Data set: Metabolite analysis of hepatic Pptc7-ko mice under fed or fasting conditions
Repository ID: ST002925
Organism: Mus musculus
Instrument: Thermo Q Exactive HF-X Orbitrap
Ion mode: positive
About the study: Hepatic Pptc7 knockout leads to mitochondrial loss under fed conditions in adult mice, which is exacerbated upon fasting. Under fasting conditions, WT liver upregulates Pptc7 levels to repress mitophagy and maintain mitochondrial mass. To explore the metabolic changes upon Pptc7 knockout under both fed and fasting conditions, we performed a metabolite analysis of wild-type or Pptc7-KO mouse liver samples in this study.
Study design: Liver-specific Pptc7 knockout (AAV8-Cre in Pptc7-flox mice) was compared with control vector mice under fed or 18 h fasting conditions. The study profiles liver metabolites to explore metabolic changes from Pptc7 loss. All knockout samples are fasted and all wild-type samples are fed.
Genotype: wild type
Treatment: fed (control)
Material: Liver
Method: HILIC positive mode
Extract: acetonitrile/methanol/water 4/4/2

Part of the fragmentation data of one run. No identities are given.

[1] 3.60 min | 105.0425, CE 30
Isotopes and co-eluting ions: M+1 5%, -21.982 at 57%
mass/charge         relative abundance
---------------------------------------
68.6754             79
72.5606             90
74.7292             100
75.6365             93
85.1326             83
94.9123             95

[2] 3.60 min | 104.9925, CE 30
mass/charge         relative abundance
---------------------------------------
55.5428             83
63.3896             100
64.8468             85
71.1941             94
79.2268             82
80.9645             91

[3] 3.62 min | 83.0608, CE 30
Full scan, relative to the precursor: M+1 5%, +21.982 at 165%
mass/charge         relative abundance
---------------------------------------
56.0501             4
83.0609             100

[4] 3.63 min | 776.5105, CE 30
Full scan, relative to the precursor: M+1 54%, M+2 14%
mass/charge         relative abundance
---------------------------------------
114.0664            100

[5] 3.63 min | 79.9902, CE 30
mass/charge         relative abundance
---------------------------------------
53.0391             100

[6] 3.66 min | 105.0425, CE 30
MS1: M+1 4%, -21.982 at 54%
mass/charge         relative abundance
---------------------------------------
91.8875             100

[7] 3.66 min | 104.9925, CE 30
mass/charge         relative abundance
---------------------------------------
53.0393             31
61.0848             100
79.0548             51
85.8903             30
103.0543            71

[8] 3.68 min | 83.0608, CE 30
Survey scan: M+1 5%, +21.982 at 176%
mass/charge         relative abundance
---------------------------------------
56.0501             4
83.0609             100

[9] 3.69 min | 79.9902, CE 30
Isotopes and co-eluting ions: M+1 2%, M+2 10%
mass/charge         relative abundance
---------------------------------------
53.0391             100
65.0020             38

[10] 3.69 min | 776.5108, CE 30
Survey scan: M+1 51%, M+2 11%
mass/charge         relative abundance
---------------------------------------
114.0664            100

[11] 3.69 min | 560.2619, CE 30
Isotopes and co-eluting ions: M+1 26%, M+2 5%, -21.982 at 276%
mass/charge         relative abundance
---------------------------------------
560.2621            100
560.5142            1

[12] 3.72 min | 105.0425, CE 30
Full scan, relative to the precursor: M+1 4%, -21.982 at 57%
mass/charge         relative abundance
---------------------------------------
68.3147             87
68.5930             100
82.9518             92
83.6600             96
94.3624             93

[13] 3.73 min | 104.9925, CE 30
mass/charge         relative abundance
---------------------------------------
60.0813             47
61.0848             68
79.0546             57
84.9576             42
92.9456             40
103.0546            100

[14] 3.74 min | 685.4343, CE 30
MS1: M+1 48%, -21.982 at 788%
mass/charge         relative abundance
---------------------------------------
670.4114            1
685.4346            100

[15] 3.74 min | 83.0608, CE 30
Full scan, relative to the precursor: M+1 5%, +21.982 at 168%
mass/charge         relative abundance
---------------------------------------
55.0549             1
56.0501             4
83.0609             100

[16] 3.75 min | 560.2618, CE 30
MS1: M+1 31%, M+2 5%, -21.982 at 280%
mass/charge         relative abundance
---------------------------------------
560.2621            100

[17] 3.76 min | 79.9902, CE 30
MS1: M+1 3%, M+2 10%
mass/charge         relative abundance
---------------------------------------
53.0392             100

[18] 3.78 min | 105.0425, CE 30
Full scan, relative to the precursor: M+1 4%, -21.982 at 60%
mass/charge         relative abundance
---------------------------------------
65.9466             94
71.9398             100

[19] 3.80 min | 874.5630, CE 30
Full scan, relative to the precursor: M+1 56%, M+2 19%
mass/charge         relative abundance
---------------------------------------
94.0655             3
119.0604            3
212.1180            100

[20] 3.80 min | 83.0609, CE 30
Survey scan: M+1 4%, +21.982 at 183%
mass/charge         relative abundance
---------------------------------------
56.0501             4
83.0608             100

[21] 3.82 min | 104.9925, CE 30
mass/charge         relative abundance
---------------------------------------
54.1429             84
81.1184             96
89.7943             100

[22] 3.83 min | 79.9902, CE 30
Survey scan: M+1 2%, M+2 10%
mass/charge         relative abundance
---------------------------------------
53.0392             100
63.0634             23

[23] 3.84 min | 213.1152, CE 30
mass/charge         relative abundance
---------------------------------------
94.0655             94
95.0688             73
119.0604            91
120.0638            100
196.0949            91

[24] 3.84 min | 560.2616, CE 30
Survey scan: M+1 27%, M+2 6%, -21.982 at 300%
mass/charge         relative abundance
---------------------------------------
560.2621            100

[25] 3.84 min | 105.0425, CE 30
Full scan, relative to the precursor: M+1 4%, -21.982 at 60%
mass/charge         relative abundance
---------------------------------------
61.9723             100
62.0022             82
73.8938             88

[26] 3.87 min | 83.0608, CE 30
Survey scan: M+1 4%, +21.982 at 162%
mass/charge         relative abundance
---------------------------------------
56.0501             3
83.0609             100

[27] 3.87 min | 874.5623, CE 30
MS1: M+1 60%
mass/charge         relative abundance
---------------------------------------
94.0655             3
119.0604            3
212.1180            100

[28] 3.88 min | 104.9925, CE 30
mass/charge         relative abundance
---------------------------------------
79.0545             97
85.9502             96
100.8723            100

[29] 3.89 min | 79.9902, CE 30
mass/charge         relative abundance
---------------------------------------
53.0393             100

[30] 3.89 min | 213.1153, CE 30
mass/charge         relative abundance
---------------------------------------
94.0655             98
95.0688             75
119.0604            92
120.0637            100
196.0949            87

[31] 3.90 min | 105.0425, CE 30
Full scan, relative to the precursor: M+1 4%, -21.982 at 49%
mass/charge         relative abundance
---------------------------------------
53.5958             92
58.7834             85
70.6740             87
71.5951             100
76.0975             85
87.6784             94
96.3302             93

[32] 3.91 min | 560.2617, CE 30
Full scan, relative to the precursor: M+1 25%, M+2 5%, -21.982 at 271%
mass/charge         relative abundance
---------------------------------------
560.2620            100

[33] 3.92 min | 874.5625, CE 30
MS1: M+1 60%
mass/charge         relative abundance
---------------------------------------
94.0655             3
119.0604            3
212.1180            100

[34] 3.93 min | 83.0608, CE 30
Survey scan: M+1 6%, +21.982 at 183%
mass/charge         relative abundance
---------------------------------------
56.0501             4
83.0608             100

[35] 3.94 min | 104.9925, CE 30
mass/charge         relative abundance
---------------------------------------
84.9495             94
86.9609             100
98.9614             94

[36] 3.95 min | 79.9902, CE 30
mass/charge         relative abundance
---------------------------------------
53.0392             100
63.0502             15
65.9209             17

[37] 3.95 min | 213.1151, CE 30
mass/charge         relative abundance
---------------------------------------
94.0655             88
95.0688             72
119.0604            91
120.0637            100
196.0949            91

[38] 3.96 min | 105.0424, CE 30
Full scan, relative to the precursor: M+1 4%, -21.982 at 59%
mass/charge         relative abundance
---------------------------------------
58.9688             83
67.0582             100
79.9218             86

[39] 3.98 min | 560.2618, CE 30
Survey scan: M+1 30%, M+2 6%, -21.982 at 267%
mass/charge         relative abundance
---------------------------------------
560.2623            100

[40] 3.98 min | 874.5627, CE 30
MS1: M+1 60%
mass/charge         relative abundance
---------------------------------------
94.0655             3
119.0604            3
212.1180            100

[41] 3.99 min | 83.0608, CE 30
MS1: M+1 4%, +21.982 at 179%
mass/charge         relative abundance
---------------------------------------
56.0501             4
83.0609             100

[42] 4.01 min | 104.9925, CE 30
mass/charge         relative abundance
---------------------------------------
84.6582             100
95.2293             100
95.8582             91

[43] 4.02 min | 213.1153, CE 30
mass/charge         relative abundance
---------------------------------------
94.0655             93
95.0688             74
119.0604            93
120.0638            100
196.0950            86

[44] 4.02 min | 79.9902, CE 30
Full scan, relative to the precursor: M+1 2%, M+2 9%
mass/charge         relative abundance
---------------------------------------
53.0392             100

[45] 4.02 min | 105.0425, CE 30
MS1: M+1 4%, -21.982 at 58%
mass/charge         relative abundance
---------------------------------------
88.5890             85
92.8345             100
97.8523             83

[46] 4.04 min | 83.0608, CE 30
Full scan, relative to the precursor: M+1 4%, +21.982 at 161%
mass/charge         relative abundance
---------------------------------------
56.0501             4
83.0609             100

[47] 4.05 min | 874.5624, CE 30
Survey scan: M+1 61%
mass/charge         relative abundance
---------------------------------------
94.0655             3
119.0604            3
212.1179            100

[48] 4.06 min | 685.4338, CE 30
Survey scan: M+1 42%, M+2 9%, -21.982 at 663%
mass/charge         relative abundance
---------------------------------------
670.4106            1
685.4346            100

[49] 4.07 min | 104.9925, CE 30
mass/charge         relative abundance
---------------------------------------
55.0345             61
79.0548             100

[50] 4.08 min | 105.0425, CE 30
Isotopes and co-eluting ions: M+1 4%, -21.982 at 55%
mass/charge         relative abundance
---------------------------------------
51.2574             88
64.7541             82
69.7066             100
79.0549             95

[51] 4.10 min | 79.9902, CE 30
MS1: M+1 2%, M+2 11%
mass/charge         relative abundance
---------------------------------------
53.0392             100

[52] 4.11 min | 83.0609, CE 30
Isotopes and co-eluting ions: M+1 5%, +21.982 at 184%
mass/charge         relative abundance
---------------------------------------
56.0502             4
83.0609             100

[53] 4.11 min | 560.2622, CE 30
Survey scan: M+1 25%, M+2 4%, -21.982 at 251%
mass/charge         relative abundance
---------------------------------------
560.2622            100
560.5168            1

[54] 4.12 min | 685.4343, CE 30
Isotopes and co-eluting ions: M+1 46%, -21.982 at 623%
mass/charge         relative abundance
---------------------------------------
670.4101            1
685.4344            100

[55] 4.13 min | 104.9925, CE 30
mass/charge         relative abundance
---------------------------------------
60.9567             69
65.9040             85
79.0547             100

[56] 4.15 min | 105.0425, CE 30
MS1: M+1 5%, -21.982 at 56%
mass/charge         relative abundance
---------------------------------------
50.9470             83
89.0349             100

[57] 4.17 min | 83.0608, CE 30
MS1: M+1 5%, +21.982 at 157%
mass/charge         relative abundance
---------------------------------------
56.0501             4
83.0608             100

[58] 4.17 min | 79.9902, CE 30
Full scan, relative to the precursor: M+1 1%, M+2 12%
mass/charge         relative abundance
---------------------------------------
53.0392             100

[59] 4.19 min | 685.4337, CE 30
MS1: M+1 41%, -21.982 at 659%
mass/charge         relative abundance
---------------------------------------
670.4108            1
685.4345            100

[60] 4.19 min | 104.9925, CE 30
mass/charge         relative abundance
---------------------------------------
66.5580             86
83.1080             100

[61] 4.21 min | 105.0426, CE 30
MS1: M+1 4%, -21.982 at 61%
mass/charge         relative abundance
---------------------------------------
50.0679             100
57.0308             93
84.0972             91
101.9467            99

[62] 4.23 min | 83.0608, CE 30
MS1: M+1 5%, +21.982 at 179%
mass/charge         relative abundance
---------------------------------------
56.0501             4
83.0609             100

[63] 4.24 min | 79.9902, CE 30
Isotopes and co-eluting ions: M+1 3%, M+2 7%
mass/charge         relative abundance
---------------------------------------
53.0392             100

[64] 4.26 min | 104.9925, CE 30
mass/charge         relative abundance
---------------------------------------
72.9276             74
88.0685             72
89.9862             100
103.0155            66

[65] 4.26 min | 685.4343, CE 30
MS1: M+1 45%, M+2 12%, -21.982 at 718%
mass/charge         relative abundance
---------------------------------------
670.4133            1
685.4346            100

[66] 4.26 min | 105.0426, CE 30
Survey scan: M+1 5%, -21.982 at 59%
mass/charge         relative abundance
---------------------------------------
83.0395             100
85.8856             90

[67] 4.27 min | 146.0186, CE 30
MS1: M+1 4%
mass/charge         relative abundance
---------------------------------------
57.0321             12
61.0113             43
66.0679             14
86.0968             100
108.9282            11

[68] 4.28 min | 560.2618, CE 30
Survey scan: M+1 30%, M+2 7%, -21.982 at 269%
mass/charge         relative abundance
---------------------------------------
560.2621            100
560.5146            1

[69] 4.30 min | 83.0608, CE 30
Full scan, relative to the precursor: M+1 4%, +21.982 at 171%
mass/charge         relative abundance
---------------------------------------
56.0501             4
83.0608             100

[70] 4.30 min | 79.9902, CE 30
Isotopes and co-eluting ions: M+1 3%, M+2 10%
mass/charge         relative abundance
---------------------------------------
53.0392             100

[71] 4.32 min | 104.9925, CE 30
mass/charge         relative abundance
---------------------------------------
52.2551             100
55.2608             89
55.5099             91
101.6077            95

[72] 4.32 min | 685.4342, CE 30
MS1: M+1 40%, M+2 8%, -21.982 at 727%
mass/charge         relative abundance
---------------------------------------
670.4110            1
685.4346            100

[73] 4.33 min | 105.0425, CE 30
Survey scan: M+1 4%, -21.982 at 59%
mass/charge         relative abundance
---------------------------------------
53.9411             75
80.0738             100

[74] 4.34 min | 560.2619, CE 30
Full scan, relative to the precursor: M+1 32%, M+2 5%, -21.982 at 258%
mass/charge         relative abundance
---------------------------------------
560.2620            100
560.5162            1

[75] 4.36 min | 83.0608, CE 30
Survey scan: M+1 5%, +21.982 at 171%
mass/charge         relative abundance
---------------------------------------
55.0548             1
56.0501             4
83.0609             100

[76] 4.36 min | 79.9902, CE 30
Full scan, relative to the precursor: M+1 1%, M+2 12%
mass/charge         relative abundance
---------------------------------------
53.0392             100
70.9665             21

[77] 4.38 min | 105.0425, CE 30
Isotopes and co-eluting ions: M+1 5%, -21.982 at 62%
mass/charge         relative abundance
---------------------------------------
56.6653             86
60.4003             89
68.7006             100
95.7812             89

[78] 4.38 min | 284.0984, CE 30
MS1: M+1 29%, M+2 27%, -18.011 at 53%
mass/charge         relative abundance
---------------------------------------
88.0761             2
89.0600             2
136.0616            100
228.0984            5
256.2637            3
266.0882            5
266.2842            3
284.0984            3

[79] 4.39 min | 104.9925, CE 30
mass/charge         relative abundance
---------------------------------------
60.0814             39
61.0848             57
63.8980             32
64.0104             32
79.0547             100
103.0544            71
104.9925            35

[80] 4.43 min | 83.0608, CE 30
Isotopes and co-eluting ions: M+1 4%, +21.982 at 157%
mass/charge         relative abundance
---------------------------------------
56.0501             4
83.0609             100

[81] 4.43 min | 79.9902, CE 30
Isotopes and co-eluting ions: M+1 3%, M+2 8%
mass/charge         relative abundance
---------------------------------------
53.0392             100

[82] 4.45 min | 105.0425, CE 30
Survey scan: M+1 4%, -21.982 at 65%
mass/charge         relative abundance
---------------------------------------
57.9054             98
62.8840             100
87.0580             86
105.0446            99

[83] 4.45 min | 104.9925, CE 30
mass/charge         relative abundance
---------------------------------------
59.0691             65
60.0814             88
61.0848             94
63.0574             58
79.0546             100
95.0494             71
103.0543            72

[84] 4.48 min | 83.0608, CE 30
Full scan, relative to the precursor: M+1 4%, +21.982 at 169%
mass/charge         relative abundance
---------------------------------------
56.0501             3
83.0608             100

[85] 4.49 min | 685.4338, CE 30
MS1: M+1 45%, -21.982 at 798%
mass/charge         relative abundance
---------------------------------------
670.4129            1
685.4346            100

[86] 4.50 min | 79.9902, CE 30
mass/charge         relative abundance
---------------------------------------
53.0029             23
53.0393             100

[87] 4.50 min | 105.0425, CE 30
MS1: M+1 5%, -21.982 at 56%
mass/charge         relative abundance
---------------------------------------
51.6309             97
87.2367             89
98.6090             100

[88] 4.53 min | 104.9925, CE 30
mass/charge         relative abundance
---------------------------------------
61.0846             92
86.9384             100

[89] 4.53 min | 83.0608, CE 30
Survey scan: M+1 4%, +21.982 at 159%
mass/charge         relative abundance
---------------------------------------
56.0501             5
83.0608             100

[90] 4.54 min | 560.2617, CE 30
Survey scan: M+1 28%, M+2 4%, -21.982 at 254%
mass/charge         relative abundance
---------------------------------------
560.2620            100
560.5154            1

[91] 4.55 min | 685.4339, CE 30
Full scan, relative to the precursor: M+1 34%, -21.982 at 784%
mass/charge         relative abundance
---------------------------------------
670.4122            1
685.4344            100
